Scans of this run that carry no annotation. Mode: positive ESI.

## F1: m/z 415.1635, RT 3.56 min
153.0238,21
171.0352,26
189.0415,29
209.0479,156
227.0592,559
228.0623,64
245.0694,999
246.0741,63
263.0794,630
264.0838,86
281.0941,48
415.1657,66

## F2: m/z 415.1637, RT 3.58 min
123.0425,38
153.0647,29
189.0455,37
191.0404,30
209.0483,289
210.0523,26
225.0725,28
227.0592,739
228.0611,43
229.0642,27
245.0692,999
246.0724,65
263.0805,776
264.0810,77
281.0915,64
319.0383,39
415.1654,79

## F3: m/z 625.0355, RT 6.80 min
393.9700,21
415.9716,22
455.9842,26
475.9926,37
477.9898,47
540.0063,150
558.0145,28
622.0282,999
623.0320,171
625.0350,33

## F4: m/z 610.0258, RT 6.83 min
89.0608,110
123.0415,58
144.0755,56
146.0925,42
193.0839,44
209.0770,48
209.1200,52
235.1269,40
237.1070,68
251.1266,41
351.1693,55
451.2282,95
495.2389,43
551.3199,40
565.9916,39
573.3375,76
608.0165,57
608.3416,69
610.0233,999

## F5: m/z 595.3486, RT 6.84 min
133.0849,132
137.0575,71
144.0763,80
149.0940,53
177.1125,99
181.0829,82
207.1407,57
210.1165,47
233.0720,76
237.1083,80
247.2041,71
265.1777,49
291.1238,43
407.2058,65
451.2222,65
495.2530,72
551.3273,56
566.6656,44
592.3408,49
593.3381,87
593.6729,91
595.3466,999

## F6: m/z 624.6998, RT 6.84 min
393.9733,22
415.9776,28
455.9890,31
475.9902,26
477.9882,42
540.0061,106
541.0040,20
558.0147,34
622.0272,999
623.0303,187
624.6960,54

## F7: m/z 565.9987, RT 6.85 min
89.0593,118
121.0631,91
133.0850,102
147.0782,71
177.1078,122
223.0959,67
237.1142,63
247.2038,88
394.2132,78
407.2143,76
451.2301,77
539.2828,63
563.9927,150
564.3248,195
565.9937,999

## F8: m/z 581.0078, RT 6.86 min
102.0673,70
109.0642,68
113.0596,62
121.0996,65
123.0406,77
133.0854,65
165.0898,65
177.1128,81
209.0818,72
210.1243,71
237.1156,85
323.1452,95
351.1369,85
407.2026,67
495.2527,74
538.9634,83
551.2993,65
565.2521,64
578.6630,133
579.0013,85
581.0053,999

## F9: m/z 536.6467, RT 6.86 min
73.0292,118
121.0626,136
123.0438,259
133.0866,167
148.0826,136
155.0677,139
177.1125,198
195.0983,159
197.0772,125
277.1494,170
351.1413,132
353.2010,195
407.2015,231
419.2246,137
451.2346,164
485.2687,125
495.2568,142
508.2157,142
509.2053,123
534.9739,173
536.6431,999

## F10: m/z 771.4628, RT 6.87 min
89.0606,27
133.0871,43
137.0532,19
144.0779,25
177.1098,28
247.2088,16
291.2334,25
323.1448,16
385.1848,16
640.3700,17
705.4164,17
727.4427,22
728.9077,19
771.4605,999

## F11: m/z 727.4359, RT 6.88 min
89.0604,45
121.0643,14
123.0408,10
133.0871,33
147.0779,12
177.1126,25
209.1154,14
247.2051,47
291.2316,19
451.2273,11
453.2373,10
495.2493,13
684.3804,10
724.9183,12
725.4377,12
727.4353,999

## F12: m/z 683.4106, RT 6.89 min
87.0433,14
89.0638,12
121.0653,26
123.0468,16
124.0818,18
133.0866,36
135.0808,16
139.0098,13
165.0907,26
177.1137,21
210.1216,16
237.1122,16
247.2039,29
291.2293,23
292.2343,14
363.1850,13
407.2050,16
639.3725,20
639.8835,21
640.3757,15
680.3865,17
683.4086,999

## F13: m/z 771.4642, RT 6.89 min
89.0609,26
133.0867,82
144.0740,27
165.0918,26
166.0895,36
177.1119,63
209.1193,25
311.1390,31
407.2134,31
727.4265,26
727.9546,28
771.4616,999

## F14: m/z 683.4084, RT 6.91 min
89.0596,22
121.0668,16
123.0823,15
133.0865,24
144.0850,19
163.0704,16
175.0313,18
181.0855,21
237.1043,19
247.2076,31
279.1234,20
291.2388,19
495.2661,16
539.2995,18
573.3159,18
680.3867,16
680.9095,16
681.4135,16
683.4086,999

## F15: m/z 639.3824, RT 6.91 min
102.0679,23
123.0408,15
133.0870,25
177.1078,15
209.0808,21
269.1411,17
291.2327,20
311.1506,17
451.2206,27
636.3623,22
636.8696,28
637.3247,15
637.3717,28
639.3823,999

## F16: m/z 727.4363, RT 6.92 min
123.0404,35
133.0860,68
175.1095,25
177.1126,29
179.0663,30
197.0770,32
247.2012,29
291.2326,35
309.1365,28
325.1635,35
367.1728,29
407.2009,27
724.9313,26
727.4347,999

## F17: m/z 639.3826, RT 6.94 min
89.0595,29
164.9298,26
181.0848,40
311.1501,25
375.2404,34
507.2918,30
513.0198,27
636.3804,39
639.3821,999

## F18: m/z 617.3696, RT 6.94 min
123.0447,51
125.9930,53
137.0974,43
177.1138,32
181.0849,36
204.9755,56
274.9331,39
329.9573,36
331.9584,77
351.9630,53
391.9848,33
393.9709,145
413.9764,69
415.9678,63
455.9846,63
457.9822,55
475.9929,85
477.9895,347
493.9785,33
540.0041,486
558.0219,150
615.3778,31
617.3688,999

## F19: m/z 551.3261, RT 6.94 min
89.0588,60
123.0433,60
123.0777,54
123.1174,69
237.1092,62
333.2065,50
451.2103,46
495.2764,50
523.2283,62
523.2712,46
524.2855,66
549.3175,48
549.6439,53
551.3287,999

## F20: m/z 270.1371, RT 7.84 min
177.0964,69
181.0780,108
189.0904,122
190.1006,138
194.0853,78
195.0891,165
196.0995,453
202.0997,262
203.1045,284
204.1101,81
205.1201,66
209.0893,257
210.1118,206
211.1235,96
217.1216,67
218.0957,102
218.1320,227
223.0915,98
225.1026,177
226.1114,80
230.0916,151
231.1220,244
233.1131,112
237.1006,78
238.1275,106
240.1246,999
241.1293,74
252.1257,226

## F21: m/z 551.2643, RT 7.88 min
95.0837,44
123.0392,55
179.0685,44
211.0925,36
237.1149,40
251.1322,59
267.1141,38
421.2434,38
435.2180,39
462.2414,78
463.2328,61
479.2457,49
507.2564,43
521.2599,132
522.2594,49
523.2709,298
524.2743,109
533.2521,59
534.2631,40
535.2711,215
536.2771,93
549.2486,887
549.3433,55
551.2670,999

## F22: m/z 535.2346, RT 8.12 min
123.0401,85
125.1022,61
151.1123,49
181.0827,52
195.1012,48
197.0781,78
237.1102,72
251.1301,81
309.1310,48
363.1718,55
363.2522,56
475.2153,119
489.2284,125
490.2308,51
533.2938,72
535.2349,999

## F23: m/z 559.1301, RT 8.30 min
123.0417,92
137.0570,68
163.0784,41
179.0681,72
181.0856,135
195.1004,75
197.0802,97
211.0930,59
224.0627,59
237.1112,139
251.1245,59
283.0477,45
295.1585,52
301.0592,48
301.2132,91
357.1575,48
367.1849,43
557.2488,89
557.2985,45
557.4114,59
559.1298,999

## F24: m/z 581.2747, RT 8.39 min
123.0416,66
184.8890,69
193.0836,93
207.1001,63
209.0786,109
235.1309,64
235.1714,63
237.1108,99
249.1073,58
253.1060,61
271.1120,62
281.1349,115
295.1499,60
313.1574,69
323.1486,79
351.1759,96
510.2309,68
549.9960,58
550.2563,113
551.2745,68
552.2566,55
579.1901,56
579.2395,76
579.3706,77
581.2786,999

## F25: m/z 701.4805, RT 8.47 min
123.0409,59
138.0915,50
145.0448,90
146.0282,147
156.1017,52
174.1080,95
195.0999,100
197.0821,93
223.0935,53
237.1036,77
283.1112,443
284.1142,77
285.1160,53
301.1230,999
302.1241,206
303.1165,97
319.1327,552
320.1391,107
333.2102,47
337.1612,46
349.1576,48
383.2129,47
439.2361,50
457.2439,87
475.2467,279
476.2472,88
509.3443,55

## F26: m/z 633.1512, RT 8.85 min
123.0417,112
123.0803,33
165.0555,26
179.0670,35
182.0875,29
193.0843,34
209.0770,44
223.0636,52
223.0928,31
225.0681,32
237.1137,40
253.1045,41
271.1167,52
277.1441,29
285.0095,51
293.1361,41
295.1500,46
309.1655,39
323.1462,36
327.1455,38
329.1487,28
329.2428,46
351.1783,30
356.0719,32
357.0652,47
367.1778,29
631.4462,48
633.1496,999

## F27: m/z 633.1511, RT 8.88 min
123.0408,106
124.0850,29
137.0568,38
153.0515,30
181.0843,29
183.0638,34
184.8882,28
193.0852,48
195.1015,43
197.0813,59
223.0628,49
223.0968,47
237.1122,110
239.0883,27
251.1304,29
255.1153,30
295.1434,32
311.1456,51
325.1695,35
329.2426,46
349.1970,28
351.1803,28
355.0674,63
357.0654,62
360.0344,41
385.1799,35
631.4566,51
633.1489,999

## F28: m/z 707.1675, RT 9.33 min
123.0419,32
123.0802,35
137.0588,36
139.0715,28
179.0689,37
195.1006,59
209.0776,42
223.0616,34
223.0942,30
235.1295,47
237.1131,46
269.1381,28
286.1331,29
293.1407,28
295.1502,42
297.1271,27
323.1429,35
327.1271,31
355.0762,39
356.0703,26
357.0688,73
358.0646,28
365.1635,27
369.1897,48
381.1881,84
705.3750,47
705.4668,34
707.1665,999

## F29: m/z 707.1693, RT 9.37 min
123.0408,36
137.0602,22
184.8901,21
209.0742,19
223.0667,24
237.1096,41
253.1039,19
253.1403,22
271.1205,16
285.0115,21
286.0116,21
291.1554,16
299.0621,18
301.0604,19
307.1538,15
309.1560,16
351.1792,24
355.0672,27
357.0676,38
359.0320,18
360.0377,16
361.0236,32
363.1768,24
367.1702,18
369.1859,22
432.0859,20
705.3745,31
707.1691,999

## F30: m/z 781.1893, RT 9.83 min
105.0688,31
121.0611,33
123.0417,107
137.0563,54
167.0654,32
181.0833,33
191.0674,31
209.0776,38
223.0629,37
237.1109,63
253.1016,37
267.1222,30
293.1365,31
295.1511,53
299.0604,37
307.1521,29
309.1478,30
311.1544,33
353.1620,29
355.0772,30
357.0686,42
381.1918,82
383.2003,29
385.1919,33
399.1953,41
411.2316,33
423.2306,29
781.1878,999

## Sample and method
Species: Ceratotherium simum simum
Mass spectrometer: maXis
Preparation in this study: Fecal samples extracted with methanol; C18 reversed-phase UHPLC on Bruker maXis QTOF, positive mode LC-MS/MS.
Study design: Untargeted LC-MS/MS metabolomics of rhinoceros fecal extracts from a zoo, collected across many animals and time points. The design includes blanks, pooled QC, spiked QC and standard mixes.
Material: feces
Extract: methanol
Method: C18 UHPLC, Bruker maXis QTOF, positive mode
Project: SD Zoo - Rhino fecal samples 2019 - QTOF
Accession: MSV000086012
